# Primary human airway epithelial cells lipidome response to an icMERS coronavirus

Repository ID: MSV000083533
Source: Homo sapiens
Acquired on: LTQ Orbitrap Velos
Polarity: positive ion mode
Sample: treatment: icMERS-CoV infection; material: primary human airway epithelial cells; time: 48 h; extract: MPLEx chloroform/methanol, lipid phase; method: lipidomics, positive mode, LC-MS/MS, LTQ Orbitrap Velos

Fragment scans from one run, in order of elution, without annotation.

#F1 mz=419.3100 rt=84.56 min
91.0539 | 36; 117.0691 | 202
149.0224 | 183; 263.8989 | 29
335.8289 | 33; 359.8439 | 25
360.8367 | 999; 378.8452 | 25

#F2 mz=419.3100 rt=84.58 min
127.1207 | 567; 141.1686 | 33
148.9832 | 148; 167.1055 | 74
181.1612 | 38; 195.2286 | 38
221.1184 | 130; 261.0673 | 42
273.2846 | 45; 275.1870 | 999
289.1916 | 91; 293.2596 | 257
297.1904 | 305; 331.3089 | 35
345.2769 | 39; 359.2540 | 260
360.9997 | 110; 377.2489 | 45
383.4547 | 48; 401.2686 | 472
402.3144 | 126; 411.0605 | 48

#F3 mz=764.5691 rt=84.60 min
184.0948 | 178; 185.0972 | 131
390.4585 | 136; 536.5010 | 135
579.7383 | 193; 587.6855 | 139
605.7805 | 120; 623.7600 | 517
640.7316 | 399; 641.7017 | 202
647.3657 | 139; 679.4631 | 433
680.6108 | 135; 690.5540 | 255
704.6891 | 426; 705.7069 | 222
706.6427 | 207; 720.5463 | 237
721.6946 | 436; 722.5266 | 175
746.7399 | 999; 747.7238 | 550

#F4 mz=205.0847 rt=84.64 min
135.1153 | 999; 146.1216 | 418
149.1322 | 610; 195.8918 | 488

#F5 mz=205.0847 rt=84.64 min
76.0859 | 38; 108.9397 | 197
111.0760 | 36; 114.0581 | 66
143.0571 | 95; 149.0063 | 999
163.1193 | 37; 163.8756 | 433
167.0948 | 49; 173.9598 | 52
175.1750 | 84; 178.0674 | 71
187.1340 | 406; 187.9672 | 77
189.9519 | 27; 200.0900 | 69

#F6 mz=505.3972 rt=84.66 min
179.2278 | 67; 281.0420 | 199
283.0875 | 142; 355.1112 | 58
361.3327 | 72; 364.2870 | 67
403.4299 | 127; 417.2198 | 90
419.2337 | 59; 420.0917 | 69
431.2230 | 80; 444.7318 | 90
445.4126 | 245; 446.2832 | 108
447.3762 | 127; 460.4816 | 97
461.2284 | 104; 469.4974 | 109
487.3510 | 999; 488.2647 | 457
489.1221 | 62; 496.9659 | 268

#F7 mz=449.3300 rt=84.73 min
99.1101 | 191; 141.1397 | 603
142.0930 | 338; 143.1052 | 136
149.0620 | 98; 289.2603 | 294
290.1387 | 752; 291.1612 | 468
309.2560 | 136; 347.2723 | 87
349.2081 | 89; 352.3036 | 90
369.3648 | 165; 375.3641 | 113
389.1975 | 336; 390.1397 | 87
391.2645 | 257; 404.6795 | 97
407.3163 | 86; 431.3634 | 999
432.4315 | 234; 433.2433 | 108

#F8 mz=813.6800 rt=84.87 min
184.0324 | 999; 207.9653 | 77
390.3924 | 27; 606.6753 | 121
628.6115 | 63; 672.2880 | 22
715.6760 | 53; 726.6788 | 88
728.6523 | 94; 753.8452 | 62
754.7827 | 83; 755.7872 | 57
769.4357 | 21; 795.8311 | 363
796.7671 | 44

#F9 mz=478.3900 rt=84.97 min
167.9924 | 30; 263.9012 | 24
304.9020 | 134; 322.9128 | 310
360.8361 | 284; 418.8525 | 116
419.8500 | 999; 437.8626 | 38
478.3832 | 21

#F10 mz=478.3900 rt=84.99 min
322.2248 | 58; 347.1175 | 55
361.0620 | 135; 362.3172 | 57
390.0723 | 71; 393.1534 | 99
415.1070 | 76; 418.2099 | 280
419.0068 | 183; 420.1393 | 198
421.2656 | 69; 433.4911 | 97
434.1897 | 95; 435.2786 | 104
436.0200 | 60; 437.1743 | 69
443.3763 | 150; 447.3558 | 75
460.3158 | 999; 461.2830 | 752
462.3445 | 118; 469.7314 | 131

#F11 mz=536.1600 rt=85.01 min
147.0649 | 37; 149.0440 | 565
167.0545 | 161; 221.0829 | 101
223.0619 | 90; 225.0415 | 48
239.0932 | 70; 281.0494 | 598
299.0600 | 999; 302.9062 | 44
320.9174 | 122; 322.9131 | 47
326.9638 | 62; 341.0159 | 79
344.9742 | 256; 358.8418 | 110
359.0262 | 131; 392.8472 | 43
415.0342 | 334; 417.8546 | 384
451.8600 | 40; 476.8676 | 192

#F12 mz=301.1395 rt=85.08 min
133.1489 | 69; 142.1801 | 42
161.0441 | 49; 167.1639 | 58
171.1239 | 64; 179.1799 | 166
181.9348 | 54; 197.2152 | 96
198.1691 | 90; 199.1264 | 46
208.2523 | 31; 212.2133 | 149
238.2957 | 33; 241.1948 | 101
241.8192 | 59; 254.2048 | 119
257.2995 | 105; 258.2200 | 105
259.1313 | 164; 273.2952 | 209
283.2852 | 999; 284.2952 | 210

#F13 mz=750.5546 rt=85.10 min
361.3455 | 68; 387.0514 | 49
390.2842 | 151; 412.3297 | 81
441.3600 | 35; 459.3006 | 52
524.4155 | 26; 552.3419 | 29
573.5066 | 26; 587.7391 | 55
609.5635 | 83; 626.6943 | 219
652.6433 | 113; 663.6024 | 57
665.5078 | 32; 677.0216 | 36
690.7343 | 95; 692.6467 | 61
707.5945 | 999; 720.1178 | 43
732.6802 | 254; 733.6112 | 39

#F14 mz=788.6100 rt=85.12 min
184.0742 | 999; 185.0819 | 44
506.4470 | 31; 603.6168 | 431
647.6807 | 27; 703.5126 | 25
728.7472 | 39; 730.7185 | 53
769.9252 | 40; 770.7916 | 123
771.8363 | 53

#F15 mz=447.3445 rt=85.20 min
85.1092 | 182; 99.0909 | 154
141.1001 | 684; 148.9948 | 42
287.9668 | 29; 289.1243 | 999
307.1907 | 275; 387.2114 | 34
429.3395 | 46; 431.2259 | 57

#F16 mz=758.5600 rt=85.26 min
184.0827 | 999; 221.1304 | 25
281.0873 | 402; 282.0539 | 40
299.0425 | 34; 341.0714 | 88
355.0910 | 71; 392.2393 | 123
415.1163 | 30; 429.1279 | 280
430.1569 | 54; 502.1411 | 30
503.1510 | 532; 504.2009 | 55
617.7211 | 86; 656.9608 | 25
673.9797 | 49; 698.7397 | 35
699.5734 | 65; 700.6113 | 36
740.6836 | 201; 741.5415 | 78

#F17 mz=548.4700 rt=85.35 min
289.2593 | 53; 305.2295 | 63
306.2628 | 51; 417.1953 | 74
448.0511 | 94; 463.3289 | 70
472.4303 | 84; 475.4045 | 433
488.2557 | 267; 489.1180 | 165
490.4898 | 133; 491.3038 | 52
502.4602 | 53; 504.4411 | 54
505.7246 | 52; 506.4140 | 64
507.4352 | 68; 512.5812 | 101
513.4399 | 75; 530.6199 | 999
531.4338 | 592; 532.1662 | 181

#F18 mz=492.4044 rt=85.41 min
337.3263 | 40; 343.2236 | 38
384.6590 | 37; 388.3718 | 38
390.2221 | 40; 393.0120 | 36
400.6753 | 40; 405.4002 | 38
407.2128 | 81; 418.4281 | 38
419.3978 | 49; 432.1332 | 256
433.2546 | 130; 434.2737 | 140
446.2433 | 141; 447.4412 | 999
448.4090 | 93; 450.4589 | 42
457.4852 | 85; 474.4117 | 778
475.3687 | 358; 484.0648 | 133

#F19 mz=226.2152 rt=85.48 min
100.0600 | 179; 122.1141 | 23
123.1283 | 48; 141.1446 | 119
150.1852 | 118; 165.1974 | 25
166.1756 | 677; 167.1645 | 999
168.2027 | 43; 208.1253 | 181
209.0473 | 91

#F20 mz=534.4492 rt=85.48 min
97.1010 | 53; 288.9069 | 176
296.3293 | 106; 300.9068 | 105
306.9187 | 94; 317.9105 | 73
322.9125 | 126; 347.9203 | 199
356.8448 | 86; 415.8566 | 396
416.8593 | 53; 432.8558 | 47
433.8671 | 149; 474.8691 | 999
475.8697 | 165; 492.8789 | 357
493.8798 | 87

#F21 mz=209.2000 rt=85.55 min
111.0690 | 38; 124.1266 | 36
149.0211 | 990; 152.1786 | 80
165.9768 | 78; 167.0398 | 376
182.1794 | 180; 191.1564 | 999
192.2233 | 48

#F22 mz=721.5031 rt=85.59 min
184.0862 | 471; 475.5692 | 111
519.3684 | 134; 523.5818 | 134
595.4652 | 439; 597.6426 | 515
606.7541 | 270; 633.8731 | 107
636.4505 | 216; 643.6725 | 112
661.3937 | 685; 662.4398 | 223
663.5695 | 162; 677.4263 | 173
678.6068 | 150; 679.6852 | 109
685.6537 | 334; 690.2163 | 138
691.9628 | 271; 702.8103 | 270
703.6752 | 999; 704.5629 | 403

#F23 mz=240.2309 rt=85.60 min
100.1197 | 396; 114.1353 | 28
141.0865 | 61; 164.0979 | 46
180.1192 | 83; 181.1657 | 999
198.1670 | 39; 222.1895 | 125
223.2190 | 62

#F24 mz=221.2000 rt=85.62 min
85.0869 | 27; 113.0866 | 59
122.9864 | 78; 127.1255 | 32
133.1460 | 37; 135.1333 | 67
137.1780 | 73; 138.0780 | 58
147.0943 | 61; 149.1169 | 25
151.1378 | 82; 153.1460 | 24
161.0506 | 223; 161.8786 | 101
165.2153 | 91; 168.1833 | 21
175.1823 | 140; 178.1456 | 37
179.1950 | 154; 203.1119 | 999
204.2006 | 105; 205.1324 | 22

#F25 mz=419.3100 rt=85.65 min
91.0537 | 29; 117.0691 | 238
140.1036 | 21; 149.0224 | 208
335.8303 | 39; 359.8425 | 40
360.8365 | 999; 378.8480 | 44

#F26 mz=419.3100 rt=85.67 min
85.1096 | 164; 117.1084 | 65
127.0980 | 412; 149.0193 | 167
167.0506 | 51; 193.1971 | 68
221.0677 | 135; 275.0476 | 999
289.2067 | 73; 293.1690 | 270
297.2410 | 279; 335.1943 | 40
345.1444 | 73; 359.1650 | 173
361.1184 | 59; 362.1261 | 38
375.3637 | 58; 376.2040 | 43
384.3516 | 52; 401.2947 | 542
402.2999 | 100; 403.0887 | 47

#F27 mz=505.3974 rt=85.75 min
253.1822 | 61; 264.1014 | 66
281.1331 | 159; 282.1621 | 85
283.2073 | 76; 343.1486 | 63
357.3050 | 72; 373.4114 | 62
411.3677 | 56; 416.8747 | 78
420.3074 | 76; 421.7541 | 62
443.4749 | 149; 445.3589 | 474
446.4750 | 133; 447.3215 | 200
461.3436 | 94; 487.4340 | 999
488.3291 | 349; 489.0432 | 76
497.0372 | 209; 497.6722 | 66

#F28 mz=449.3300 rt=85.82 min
141.0483 | 487; 142.1829 | 293
151.0976 | 66; 289.2163 | 224
290.2723 | 555; 291.1267 | 462
295.2131 | 58; 307.0381 | 63
308.2120 | 132; 309.2499 | 161
332.1056 | 60; 333.2967 | 72
389.2902 | 447; 390.1122 | 127
391.3248 | 149; 403.4071 | 105
405.2396 | 80; 406.2716 | 71
414.2880 | 86; 431.3577 | 999
432.2658 | 294; 433.2112 | 216

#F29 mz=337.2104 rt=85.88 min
113.1137 | 49; 151.1703 | 47
177.1999 | 50; 179.0620 | 72
207.2219 | 99; 233.1818 | 77
237.1972 | 49; 238.2993 | 53
249.2461 | 81; 253.1060 | 78
263.1220 | 62; 277.2405 | 396
279.1944 | 82; 291.3253 | 122
292.1508 | 51; 293.1483 | 102
295.2955 | 252; 301.3723 | 75
307.3437 | 52; 308.2186 | 54
319.2697 | 999; 320.2659 | 297

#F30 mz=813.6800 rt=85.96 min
184.0553 | 999; 184.8592 | 43
208.0110 | 118; 606.7298 | 71
628.7418 | 75; 631.6868 | 20
645.9741 | 21; 672.8357 | 22
714.9437 | 28; 715.6930 | 47
726.7172 | 119; 727.8767 | 23
728.7506 | 99; 753.9021 | 87
754.8037 | 78; 755.7097 | 62
769.7437 | 33; 771.5515 | 22
777.9159 | 30; 795.8728 | 474
796.6753 | 46

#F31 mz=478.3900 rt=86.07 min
167.9932 | 33; 304.9018 | 128
322.9125 | 296; 360.8361 | 262
418.8531 | 113; 419.8499 | 999
437.8601 | 43

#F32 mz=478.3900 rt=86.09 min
306.2208 | 59; 347.2505 | 60
360.3226 | 141; 361.0523 | 203
362.1793 | 61; 375.2085 | 68
393.1877 | 97; 408.7644 | 88
414.7650 | 75; 417.9524 | 184
419.0757 | 441; 420.0754 | 307
423.3566 | 72; 433.2541 | 108
435.4649 | 94; 436.5269 | 67
437.4025 | 84; 443.4767 | 155
447.6754 | 66; 451.5401 | 70
460.3882 | 999; 461.3326 | 663

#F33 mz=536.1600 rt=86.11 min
147.0645 | 36; 149.0439 | 547
167.0543 | 156; 221.0827 | 103
223.0622 | 82; 225.0416 | 50
239.0934 | 62; 281.0494 | 578
299.0599 | 999; 302.9062 | 52
320.9172 | 111; 322.9125 | 53
326.9634 | 61; 341.0156 | 78
344.9738 | 273; 355.0683 | 34
358.8415 | 95; 359.0261 | 146
392.8473 | 45; 415.0342 | 307
417.8546 | 354; 476.8674 | 166

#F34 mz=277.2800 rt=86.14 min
132.1124 | 369; 146.1426 | 999
203.1311 | 30; 217.1283 | 39
219.1106 | 27; 221.2121 | 26
259.2149 | 124

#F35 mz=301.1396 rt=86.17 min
159.1357 | 71; 160.0053 | 64
164.2131 | 107; 166.0381 | 132
186.1075 | 62; 199.2098 | 114
201.0187 | 260; 205.0404 | 108
214.1844 | 82; 225.1132 | 157
227.1175 | 62; 229.1832 | 113
241.1307 | 97; 243.2062 | 351
245.2000 | 97; 253.1692 | 54
254.2457 | 56; 257.1939 | 293
259.2642 | 247; 274.1816 | 156
283.2924 | 999; 284.2216 | 303

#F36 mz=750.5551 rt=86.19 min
361.3793 | 63; 390.3372 | 230
412.3025 | 103; 587.6479 | 56
609.6234 | 144; 626.6454 | 269
627.6927 | 81; 652.6403 | 116
661.8831 | 30; 663.3750 | 75
664.5261 | 37; 665.4745 | 60
676.6830 | 36; 690.6007 | 110
691.4862 | 36; 692.6558 | 43
707.5841 | 999; 709.4459 | 30
714.6342 | 40; 715.7031 | 41
732.7146 | 270; 733.7417 | 93

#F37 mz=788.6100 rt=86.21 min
183.9914 | 999; 185.0199 | 58
186.0863 | 26; 603.5992 | 422
647.5273 | 24; 703.4830 | 28
728.8143 | 30; 770.0519 | 29
770.8643 | 77; 771.6283 | 74

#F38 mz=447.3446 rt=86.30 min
85.1095 | 158; 99.0840 | 135
149.1054 | 41; 287.9854 | 33
289.1058 | 999; 307.1860 | 310
429.3251 | 25; 431.2574 | 81

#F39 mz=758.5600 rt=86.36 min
184.0166 | 999; 184.8276 | 36
221.0785 | 28; 281.0188 | 484
281.9853 | 58; 341.0661 | 88
355.0190 | 89; 391.3209 | 43
392.3915 | 80; 415.0865 | 36
429.0603 | 243; 430.0914 | 29
503.1129 | 559; 504.1883 | 70
617.6931 | 50; 698.6252 | 73
699.6240 | 84; 700.6456 | 34
722.9498 | 31; 739.8218 | 44
740.7850 | 199; 741.6543 | 69

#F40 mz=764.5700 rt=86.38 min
507.4676 | 150; 535.7062 | 140
577.6218 | 206; 579.6592 | 333
605.6580 | 269; 623.7205 | 230
640.6586 | 252; 646.0166 | 120
679.2704 | 376; 680.0076 | 117
688.7408 | 124; 690.6284 | 196
701.7089 | 125; 704.3580 | 138
705.6672 | 253; 706.6887 | 162
718.8446 | 141; 720.8032 | 164
721.6411 | 739; 728.7906 | 213
746.7314 | 999; 747.8853 | 568

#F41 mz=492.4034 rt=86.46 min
352.2281 | 91; 361.2362 | 90
405.2618 | 160; 406.3586 | 73
407.3081 | 202; 408.2014 | 74
419.2433 | 99; 429.2113 | 77
432.2324 | 319; 433.2317 | 167
434.3991 | 231; 438.9407 | 99
447.3997 | 999; 448.4187 | 74
449.3961 | 88; 450.3046 | 112
451.1503 | 75; 456.5197 | 106
458.3169 | 72; 474.3938 | 735
475.3452 | 422; 483.7740 | 122

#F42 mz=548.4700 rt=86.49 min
106.8600 | 919; 107.0125 | 659
108.1304 | 588; 120.9951 | 766
123.1141 | 717; 133.0833 | 737
167.1066 | 699; 205.8462 | 776
210.0780 | 667; 263.3208 | 656
314.2055 | 764; 352.1363 | 701
390.9419 | 715; 415.8623 | 999
433.2581 | 580; 457.8556 | 741

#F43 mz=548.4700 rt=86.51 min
305.3000 | 76; 366.2697 | 83
377.8441 | 78; 417.7285 | 110
418.4036 | 112; 463.2638 | 95
471.4509 | 100; 472.4526 | 91
475.3840 | 516; 488.2014 | 367
489.3460 | 314; 490.3782 | 276
491.4212 | 90; 502.4422 | 82
503.4000 | 122; 506.4252 | 83
512.6140 | 105; 529.8810 | 156
530.6388 | 999; 531.4371 | 987
532.2141 | 242; 539.5842 | 87

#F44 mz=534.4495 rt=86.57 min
288.9070 | 147; 296.3275 | 115
300.9074 | 125; 306.9186 | 65
317.9152 | 77; 318.9202 | 78
322.9124 | 138; 323.9126 | 46
347.9220 | 155; 365.9356 | 48
415.8579 | 400; 416.8611 | 46
431.8534 | 53; 433.8650 | 169
474.8691 | 999; 475.8694 | 218
486.9752 | 49; 492.8783 | 432
493.8818 | 116

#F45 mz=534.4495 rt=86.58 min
296.3098 | 235; 385.3018 | 137
393.3590 | 144; 408.2063 | 74
415.8423 | 259; 416.9641 | 107
434.0490 | 117; 442.3545 | 82
449.2567 | 199; 450.0138 | 107
474.1700 | 408; 474.9344 | 562
476.0258 | 171; 477.3076 | 71
490.5803 | 93; 491.2794 | 83
492.1707 | 142; 499.4287 | 153
507.0122 | 70; 516.4553 | 999
517.4276 | 727; 525.9537 | 127

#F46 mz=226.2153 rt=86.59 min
100.1169 | 158; 123.1429 | 62
141.1696 | 118; 150.1263 | 140
166.1149 | 757; 167.1567 | 999
168.0796 | 43; 169.1415 | 27
184.1542 | 61; 185.0256 | 31
192.2309 | 23; 198.1828 | 33
208.0991 | 248; 209.1581 | 126

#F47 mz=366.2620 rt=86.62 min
228.2242 | 75; 239.1928 | 145
251.1421 | 77; 264.2002 | 63
265.0504 | 66; 279.1974 | 110
282.1893 | 91; 292.2892 | 74
305.2524 | 88; 306.1342 | 488
307.1469 | 125; 308.2578 | 144
309.0797 | 89; 321.2224 | 56
322.1820 | 154; 323.2282 | 137
324.2614 | 212; 330.3123 | 69
331.2404 | 83; 338.3673 | 56
348.2297 | 999; 349.3123 | 280

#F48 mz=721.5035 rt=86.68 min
184.0192 | 613; 184.8741 | 152
534.4045 | 128; 580.6439 | 156
595.4338 | 482; 597.6498 | 503
601.4482 | 134; 623.7044 | 291
633.7856 | 149; 636.1825 | 230
645.4531 | 154; 647.4209 | 130
661.2640 | 706; 663.4319 | 237
666.0266 | 133; 677.4812 | 222
679.3296 | 147; 686.8440 | 197
702.9001 | 450; 703.6425 | 999
704.6068 | 458; 705.5924 | 139

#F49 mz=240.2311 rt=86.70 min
100.0543 | 403; 114.1077 | 22
141.0783 | 79; 164.1342 | 53
180.1026 | 62; 181.1170 | 999
181.9180 | 30; 198.1509 | 46
222.1100 | 107; 223.2424 | 65

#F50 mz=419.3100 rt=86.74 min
91.0539 | 26; 117.0691 | 194
149.0223 | 194; 263.8992 | 23
335.8291 | 44; 359.8429 | 31
360.8366 | 999

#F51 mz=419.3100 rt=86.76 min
117.1311 | 102; 127.1048 | 483
140.1802 | 44; 141.1054 | 47
149.0500 | 173; 193.1520 | 60
221.2126 | 168; 275.0663 | 999
289.2153 | 38; 293.1585 | 342
297.2403 | 225; 302.2054 | 42
359.2051 | 228; 361.0403 | 129
362.1024 | 50; 363.2953 | 59
375.2060 | 43; 377.1440 | 76
384.2266 | 70; 401.4102 | 579
402.3195 | 180; 410.7389 | 39

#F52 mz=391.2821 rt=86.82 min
71.0885 | 129; 113.0938 | 307
148.9669 | 813; 167.0457 | 172
261.0066 | 238; 279.1496 | 999
373.3594 | 52

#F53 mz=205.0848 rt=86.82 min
121.0996 | 999

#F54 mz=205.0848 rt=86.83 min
104.0748 | 82; 129.1000 | 25
143.1147 | 85; 145.8973 | 58
146.9913 | 102; 149.0398 | 999
161.1937 | 263; 163.0994 | 74
164.1138 | 131; 177.1266 | 67
187.1750 | 335

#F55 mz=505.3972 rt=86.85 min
281.3417 | 61; 283.1343 | 146
391.4818 | 57; 417.2301 | 123
420.2729 | 65; 421.1400 | 69
429.2785 | 50; 433.0402 | 61
441.3061 | 49; 445.2541 | 324
447.3400 | 162; 459.3984 | 105
461.1783 | 110; 462.2607 | 69
463.7816 | 130; 469.4734 | 200
470.3738 | 67; 487.4276 | 999
488.3494 | 261; 489.1408 | 79
496.8375 | 205; 497.5057 | 70

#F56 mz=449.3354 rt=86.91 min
142.1603 | 603; 143.1720 | 154
263.2808 | 78; 290.1609 | 417
291.2244 | 695; 307.2603 | 93
308.2931 | 180; 309.2682 | 188
317.1042 | 105; 347.3236 | 110
362.2318 | 205; 362.9265 | 75
364.2269 | 111; 389.2516 | 608
390.1853 | 180; 391.3982 | 145
405.2271 | 85; 407.2082 | 92
408.0088 | 84; 431.3763 | 999
432.4171 | 286; 433.2023 | 278

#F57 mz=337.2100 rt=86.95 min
91.9995 | 229; 94.0779 | 196
95.0850 | 418; 99.0182 | 197
104.9918 | 310; 109.1001 | 484
111.1167 | 251; 121.1001 | 255
123.0792 | 294; 123.1166 | 402
146.0526 | 212; 152.1196 | 189
179.0254 | 470; 229.0240 | 205
238.2335 | 275; 239.2029 | 229
263.9639 | 291; 277.2037 | 222
312.6708 | 280; 319.2596 | 311
337.2129 | 999

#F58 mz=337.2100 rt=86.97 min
179.1222 | 71; 183.2247 | 65
197.0951 | 37; 215.0477 | 41
221.2408 | 30; 222.1315 | 31
225.1896 | 30; 233.1216 | 33
239.2147 | 47; 249.1458 | 94
250.2190 | 37; 253.2965 | 60
277.2191 | 353; 278.2310 | 47
279.2581 | 128; 291.1966 | 107
295.1859 | 192; 301.2930 | 128
305.1554 | 33; 309.3769 | 80
319.2298 | 999; 320.3024 | 112

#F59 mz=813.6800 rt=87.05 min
184.0508 | 999; 184.8411 | 36
208.0201 | 111; 606.7095 | 88
607.4725 | 20; 628.7220 | 33
630.5377 | 26; 715.8583 | 93
726.1090 | 45; 726.7318 | 107
728.6420 | 100; 753.6639 | 84
754.6340 | 129; 755.6641 | 62
769.8400 | 28; 795.8016 | 503
796.9827 | 66

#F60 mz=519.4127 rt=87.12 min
195.0290 | 49; 238.8874 | 59
253.1347 | 52; 281.1520 | 139
366.2633 | 47; 373.3580 | 46
403.4755 | 81; 415.9737 | 45
429.3736 | 45; 434.1789 | 58
445.4028 | 114; 457.2811 | 65
459.1831 | 292; 460.1827 | 109
461.3123 | 146; 475.3649 | 109
477.4647 | 124; 483.4722 | 61
484.5528 | 44; 501.4193 | 999
502.4272 | 199; 503.3077 | 115

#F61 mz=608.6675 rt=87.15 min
296.3622 | 155; 352.4320 | 225
552.4230 | 165; 590.8058 | 999
591.7948 | 500

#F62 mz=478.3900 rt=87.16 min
263.8994 | 29; 304.9027 | 133
322.9126 | 327; 359.8387 | 28
360.8369 | 269; 418.8526 | 134
419.8499 | 999; 437.8585 | 30

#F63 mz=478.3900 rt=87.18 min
293.2016 | 79; 335.9991 | 62
360.9900 | 118; 362.2803 | 65
392.2234 | 81; 394.2071 | 99
415.1356 | 89; 418.2495 | 392
419.0793 | 258; 420.1483 | 406
421.1976 | 75; 433.3439 | 138
435.2940 | 109; 436.2296 | 136
436.9070 | 144; 443.3923 | 71
447.4064 | 95; 459.4465 | 110
460.3696 | 999; 461.3328 | 669
462.3146 | 62; 469.9214 | 108
